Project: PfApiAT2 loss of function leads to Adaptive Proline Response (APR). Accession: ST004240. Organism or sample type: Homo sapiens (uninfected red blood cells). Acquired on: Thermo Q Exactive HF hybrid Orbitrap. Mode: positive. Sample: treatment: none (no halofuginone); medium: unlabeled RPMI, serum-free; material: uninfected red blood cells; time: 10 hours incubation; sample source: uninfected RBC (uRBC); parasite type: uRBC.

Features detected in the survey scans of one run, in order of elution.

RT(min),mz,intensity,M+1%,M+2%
13.72,755.694,3.8e5,-,-
13.72,795.265,2.9e5,-,-
13.72,797.630,2.9e5,-,-
13.72,795.631,2.8e5,-,-
13.72,728.861,2.7e5,-,-
13.72,758.749,2.5e5,-,-
13.72,720.286,2.3e5,-,-
13.72,757.599,9.8e5,-,-
13.73,756.599,6.9e5,-,-
13.73,759.447,4.0e5,-,-
13.73,722.382,3.4e5,-,-
13.73,792.417,3.4e5,-,-
13.73,720.381,3.3e5,150,-
13.73,723.333,3.2e5,-,-
13.73,695.958,3.0e5,-,-
13.73,799.367,2.5e5,-,-
13.73,720.764,2.4e5,-,-
13.73,687.734,2.3e5,-,-
13.73,729.002,2.3e5,-,-
13.73,796.522,3.4e5,-,-
13.73,755.198,3.0e5,-,-
13.73,794.893,3.0e5,-,-
13.73,740.074,2.6e5,-,-
13.74,758.598,9.6e5,-,-
13.74,798.315,5.6e5,-,-
13.74,798.104,4.5e5,-,-
13.74,687.862,4.4e5,-,-
13.74,798.472,4.2e5,-,-
13.74,687.627,3.8e5,-,-
13.74,756.700,3.6e5,-,-
13.74,758.848,3.4e5,-,-
13.74,799.048,3.4e5,-,-
13.74,760.047,2.8e5,-,-
13.74,797.999,2.7e5,-,-
13.74,695.865,2.3e5,-,-
13.74,721.669,4.4e5,-,-
13.74,686.319,2.9e5,-,-
13.74,756.149,3.6e5,-,-
13.74,793.312,2.9e5,-,-
13.74,721.762,2.8e5,-,-
13.74,751.295,2.7e5,-,-
13.75,799.315,4.2e5,-,-
13.75,631.211,4.2e5,-,-
13.75,759.548,3.6e5,-,-
13.75,792.728,3.3e5,-,-
13.75,722.382,7.6e5,-,-
13.75,758.300,6.6e5,-,-
13.75,718.615,5.6e5,-,-
13.75,754.598,5.1e5,49,-
13.75,688.273,5.0e5,-,-
13.75,758.500,4.9e5,-,-
13.75,794.109,3.3e5,-,-
13.75,717.709,2.8e5,-,-
13.76,721.573,9.6e5,35,-
13.76,794.789,6.4e5,-,-
13.76,719.474,5.5e5,-,-
13.76,720.335,5.1e5,-,-
13.76,754.246,4.6e5,-,-
13.76,793.891,4.1e5,-,-
13.76,719.759,4.1e5,-,-
13.76,795.471,3.6e5,-,-
13.76,799.471,3.1e5,-,-
13.76,799.152,2.8e5,-,-
13.76,707.113,2.7e5,-,-
13.76,755.394,2.4e5,-,-
13.76,754.448,6.6e5,-,-
13.76,758.447,6.5e5,-,-
13.76,792.469,3.2e5,-,-
13.76,757.801,3.2e5,-,-
13.76,753.750,3.0e5,-,-
13.76,757.850,2.7e5,-,-
13.76,686.500,2.6e5,-,-
13.76,685.955,2.5e5,-,-
13.77,794.267,7.0e5,-,-
13.77,794.519,6.9e5,-,-
13.77,793.153,5.9e5,-,-
13.77,686.724,4.7e5,-,-
13.77,798.366,4.6e5,-,-
13.77,799.209,4.3e5,-,-
13.77,795.574,4.3e5,-,-
13.77,765.452,4.2e5,-,-
13.77,687.771,4.0e5,-,-
13.77,717.950,3.9e5,-,-
13.77,686.046,3.7e5,-,-
13.77,722.285,3.1e5,-,-
13.77,719.047,4.4e5,-,-
13.77,688.864,4.2e5,-,-
13.77,720.237,4.1e5,-,-
13.77,719.333,3.9e5,165,-
13.78,756.449,1.0e6,-,-
13.78,658.829,7.6e5,-,-
13.78,755.048,7.5e5,-,-
13.78,796.472,7.3e5,-,-
13.78,720.523,6.6e5,-,-
13.78,755.697,5.7e5,-,-
13.78,799.263,4.5e5,-,-
13.78,631.085,4.4e5,-,-
13.78,795.099,3.9e5,-,-
13.78,719.951,3.0e5,-,-
13.78,723.427,2.8e5,-,-
13.78,658.524,1.2e6,-,-
13.78,658.697,1.2e6,-,-
13.78,719.141,8.4e5,-,-
13.78,794.469,7.3e5,-,-
13.78,658.785,7.1e5,-,-
13.78,796.052,6.3e5,-,-
13.78,792.365,4.7e5,-,-
13.78,718.476,4.2e5,-,-
13.78,791.415,3.3e5,-,-
13.78,688.912,2.9e5,-,-
13.78,752.793,2.3e5,-,-
13.78,688.455,2.0e6,-,-
13.78,658.610,1.2e6,-,-
13.78,756.299,7.6e5,-,-
13.78,758.552,5.3e5,-,-
13.78,765.400,4.0e5,-,-
13.78,687.954,3.9e5,-,-
13.78,718.660,3.5e5,-,-
13.78,658.916,3.4e5,-,-
13.78,687.273,2.7e5,-,-
13.79,721.525,2.1e6,25,-
13.79,688.774,1.5e6,-,-
13.79,721.621,1.1e6,-,-
13.79,658.480,8.5e5,-,-
13.79,754.997,7.3e5,-,-
13.79,755.248,6.0e5,-,-
13.79,720.569,5.7e5,-,-
13.79,759.650,5.3e5,-,-
13.79,795.315,5.2e5,-,-
13.79,755.199,4.7e5,-,-
13.79,793.001,3.8e5,-,-
13.79,796.525,3.8e5,-,-
13.79,795.997,3.5e5,-,-
13.79,752.645,3.3e5,-,-
13.79,759.299,3.0e5,-,-
13.79,754.593,2.8e5,-,-
13.79,796.789,1.7e6,-,-
13.79,794.421,1.1e6,41,-
13.79,756.548,9.7e5,-,-
13.79,754.399,9.5e5,59,72
13.79,756.252,4.7e5,-,-
13.79,795.523,4.4e5,-,-
13.79,722.476,4.2e5,-,-
13.79,754.748,4.0e5,-,-
13.79,720.283,4.0e5,-,-
13.79,687.682,3.9e5,-,-
13.79,687.596,3.9e5,-,-
13.79,718.907,3.9e5,-,-
13.79,796.578,3.8e5,-,-
13.79,799.368,3.8e5,-,-
13.79,755.650,3.8e5,-,-
13.79,792.520,3.6e5,-,-
13.79,685.816,3.6e5,-,-
13.79,657.877,3.1e5,-,-
13.79,689.545,3.0e5,-,-
13.79,84.144,2.9e5,-,-
13.79,88.560,2.6e5,-,-
13.79,795.625,2.3e5,-,-
13.80,756.949,6.0e5,-,-
13.80,718.998,5.8e5,-,-
13.80,793.364,5.4e5,-,-
13.80,718.379,5.2e5,-,-
13.80,793.101,4.5e5,-,-
13.80,754.800,3.8e5,-,-
13.80,797.472,1.8e6,-,-
13.80,794.048,1.2e6,22,-
13.80,757.700,9.4e5,-,-
13.80,796.314,9.3e5,-,-
13.80,796.156,7.9e5,-,-
13.80,796.104,7.8e5,-,-
13.80,794.894,7.6e5,-,-
13.80,753.695,5.9e5,54,-
13.80,793.789,5.0e5,-,-
13.80,719.426,4.9e5,-,-
13.80,689.592,4.8e5,-,-
13.80,791.678,4.3e5,-,-
13.80,797.632,4.1e5,-,-
13.80,753.647,3.8e5,-,-
13.80,688.137,3.6e5,-,-
13.80,792.576,3.5e5,-,-
13.80,754.848,3.2e5,-,-
13.80,88.566,3.0e5,-,-
13.80,88.555,3.0e5,-,-
13.80,88.578,2.8e5,-,-
13.80,84.138,2.8e5,-,-
13.80,84.132,2.6e5,-,-
13.80,719.813,2.6e5,-,-
13.80,658.958,2.6e5,-,-
13.80,686.360,2.4e5,-,-
13.80,93.487,2.3e5,-,-
13.81,756.350,7.1e5,-,-
13.81,718.521,4.0e5,-,-
13.81,753.602,3.7e5,-,-
13.81,717.998,3.3e5,158,-
13.81,797.894,3.2e5,-,-
13.81,758.098,2.5e5,-,-
13.81,84.149,2.3e5,-,-
13.81,794.627,6.4e5,-,-
13.81,795.000,6.2e5,-,-
13.81,720.378,6.0e5,-,-
13.81,753.846,4.4e5,129,-
13.81,685.185,3.9e5,75,-
13.81,717.472,3.8e5,-,-
13.81,687.225,3.3e5,-,-
13.82,757.600,1.8e6,-,-
13.82,755.748,4.7e5,-,-
13.82,756.197,4.4e5,-,-
13.82,799.102,3.8e5,-,-
13.82,757.049,2.1e6,-,-
13.82,796.841,2.1e6,15,-
13.82,798.155,7.3e5,-,-
13.82,794.419,6.4e5,-,-
13.82,798.788,4.7e5,-,-
13.83,757.650,1.1e6,58,-
13.83,759.350,9.0e5,-,-
13.83,719.093,6.6e5,-,-
13.83,793.050,5.3e5,-,-
13.83,722.238,4.8e5,-,-
13.83,755.605,3.2e5,-,-
13.83,719.327,3.0e5,-,-
13.83,790.252,2.7e5,-,-
13.83,93.481,2.4e5,-,-
13.83,756.596,9.6e5,-,-
13.83,795.735,5.8e5,-,-
13.83,631.251,5.6e5,-,-
13.83,685.999,4.7e5,-,-
13.83,687.911,4.5e5,-,-
13.83,719.904,4.2e5,-,-
13.83,688.227,3.2e5,-,-
13.83,755.451,2.7e5,-,-
13.83,688.727,1.6e6,-,-
13.83,794.369,8.9e5,-,-
13.83,722.429,8.8e5,-,-
13.83,631.210,7.6e5,-,-
13.83,794.733,6.2e5,-,-
13.83,757.748,5.5e5,127,-
13.83,798.420,4.9e5,-,-
13.83,759.147,4.0e5,-,-
13.83,795.681,3.8e5,-,-
13.83,686.453,2.9e5,-,-
13.83,723.045,2.9e5,-,-
13.84,658.697,1.3e6,-,-
13.84,688.320,1.0e6,-,-
13.84,794.214,6.3e5,-,-
13.84,658.871,5.0e5,-,-
13.84,657.869,4.9e5,-,-
13.84,758.549,4.9e5,-,-
13.84,798.472,4.7e5,-,-
13.84,688.955,4.3e5,-,-
13.84,658.566,1.3e6,-,-
13.84,794.840,9.9e5,-,-
13.84,688.866,8.7e5,-,-
13.84,721.667,7.8e5,-,-
13.84,758.299,7.1e5,-,-
13.84,658.436,6.9e5,-,-
13.84,754.898,5.6e5,-,-
13.84,631.127,5.6e5,-,-
13.84,687.773,4.4e5,111,-
13.85,754.996,7.1e5,-,-
13.85,722.193,6.1e5,-,-
13.85,754.548,3.6e5,-,-
13.85,755.800,3.3e5,-,-
13.85,88.572,2.4e5,-,-
13.85,758.398,7.7e5,-,-
13.85,720.473,7.0e5,-,-
13.85,759.251,5.4e5,46,-
13.85,631.293,4.4e5,-,-
13.85,796.685,4.0e5,-,-
13.85,721.762,3.3e5,-,-
13.86,720.999,1.1e6,-,-
13.86,718.473,7.6e5,-,-
13.86,794.943,6.8e5,-,-
13.86,755.199,5.8e5,-,-
13.86,795.103,5.4e5,-,-
13.86,797.683,4.5e5,-,-
13.86,719.762,4.1e5,-,-
13.86,756.799,3.3e5,-,-
13.86,686.499,2.6e5,-,-
13.86,688.363,1.6e6,-,-
13.86,755.299,1.0e6,-,-
13.86,756.646,9.4e5,-,-
13.86,797.579,8.9e5,-,-
13.86,757.701,8.2e5,-,-
13.86,794.316,7.5e5,-,-
13.86,631.377,7.5e5,-,-
13.86,720.521,7.1e5,-,-
13.86,796.048,6.2e5,-,-
13.86,753.494,4.6e5,-,-
13.86,795.208,4.4e5,-,-
13.86,93.468,2.2e5,-,-
13.87,756.548,1.0e6,-,-
13.87,754.947,7.6e5,-,-
13.87,658.915,6.3e5,-,-
13.87,758.449,5.4e5,-,-
13.87,798.524,5.2e5,-,-
13.87,718.427,4.9e5,-,-
13.87,754.501,4.4e5,-,-
13.87,718.522,4.3e5,-,-
13.87,793.469,3.6e5,-,-
13.87,754.198,3.3e5,-,-
13.87,792.625,2.8e5,-,-
13.87,756.499,1.3e6,89,-
13.87,794.683,6.9e5,-,-
13.87,689.546,5.9e5,-,-
13.87,687.725,5.6e5,-,-
13.87,687.819,5.2e5,-,-
13.87,720.714,5.2e5,-,-
13.87,794.786,5.2e5,-,-
13.87,793.996,4.6e5,-,-
13.87,719.475,3.7e5,-,-
13.87,718.662,3.5e5,-,-
13.87,758.851,3.2e5,-,-
13.87,717.145,2.5e5,-,-
13.87,797.420,1.7e6,32,-
13.87,658.741,1.5e6,-,-
13.87,796.367,1.1e6,-,-
13.87,720.431,1.1e6,-,-
13.87,756.400,9.8e5,-,-
13.87,658.828,9.4e5,-,-
13.87,796.209,8.1e5,-,-
13.87,758.649,5.2e5,-,-
13.87,794.364,4.9e5,-,-
13.87,717.712,4.7e5,-,-
13.87,687.862,4.2e5,-,-
13.87,760.101,3.1e5,-,-
13.88,658.872,7.9e5,-,-
13.88,758.499,5.8e5,-,-
13.88,753.454,3.2e5,-,-
13.88,793.850,2.8e5,-,-
13.88,657.880,2.3e5,-,-
13.88,658.784,8.1e5,-,-
13.88,796.736,6.2e5,-,-
13.88,794.575,6.2e5,-,-
13.88,720.764,5.8e5,-,-
13.88,754.396,5.0e5,-,-
13.88,795.051,4.6e5,-,-
13.88,718.904,3.9e5,-,-
13.88,689.683,3.9e5,-,-
13.88,758.749,3.8e5,-,-
13.88,687.043,3.4e5,-,-
13.89,753.345,4.9e5,-,-
13.89,795.527,4.4e5,-,-
13.89,721.047,2.0e6,-,-
13.89,755.151,8.3e5,-,-
13.89,755.599,5.4e5,-,-
13.89,755.248,5.1e5,-,-
13.89,719.333,4.4e5,-,-
13.89,687.911,3.5e5,-,-
13.89,752.798,2.9e5,-,-
13.90,796.474,8.7e5,-,-
13.90,756.695,6.2e5,-,-
13.90,793.944,5.8e5,-,-
13.90,795.417,5.0e5,-,-
13.90,758.550,4.8e5,-,-
13.90,755.896,4.8e5,-,-
13.90,795.680,3.5e5,-,-
13.90,796.262,1.4e6,-,-
13.90,688.819,8.6e5,-,-
13.90,756.497,7.9e5,-,-
13.90,793.156,5.9e5,78,-
13.90,720.903,3.7e5,-,-
13.90,755.651,3.1e5,-,-
13.90,720.195,3.0e5,-,-
13.90,798.789,2.9e5,-,-
13.91,754.696,6.2e5,-,-
13.91,721.668,5.1e5,-,-
13.91,688.955,3.2e5,-,-
13.91,793.736,3.1e5,-,-
13.91,757.650,1.4e6,-,-
13.91,755.745,8.7e5,48,-
13.91,755.099,7.2e5,-,-
13.91,720.571,5.8e5,-,-
13.91,719.141,5.5e5,-,-
13.91,721.715,5.4e5,-,-
13.91,685.819,4.7e5,-,-
13.91,753.548,4.6e5,-,-
13.91,795.789,3.9e5,-,-
13.91,720.339,3.7e5,186,-
13.91,755.853,2.9e5,-,-
13.91,795.260,2.5e5,-,-
13.91,658.005,2.4e5,-,-
13.91,798.050,7.6e5,-,-
13.91,753.598,7.5e5,-,-
13.91,658.480,7.3e5,-,-
13.91,794.316,6.5e5,80,-
13.91,792.366,3.8e5,-,-
13.91,753.798,3.5e5,-,-
13.91,685.998,3.0e5,-,-
13.91,739.956,2.3e5,-,-
13.92,688.409,1.8e6,-,-
13.92,721.047,1.5e6,-,-
13.92,721.571,1.4e6,-,-
13.92,797.527,8.4e5,-,-
13.92,757.801,8.4e5,-,-
13.92,794.050,6.6e5,-,-
13.92,792.997,6.6e5,-,-
13.92,798.103,6.4e5,-,-
13.92,795.052,6.0e5,-,-
13.92,792.787,4.2e5,-,-
13.92,719.901,3.1e5,-,-
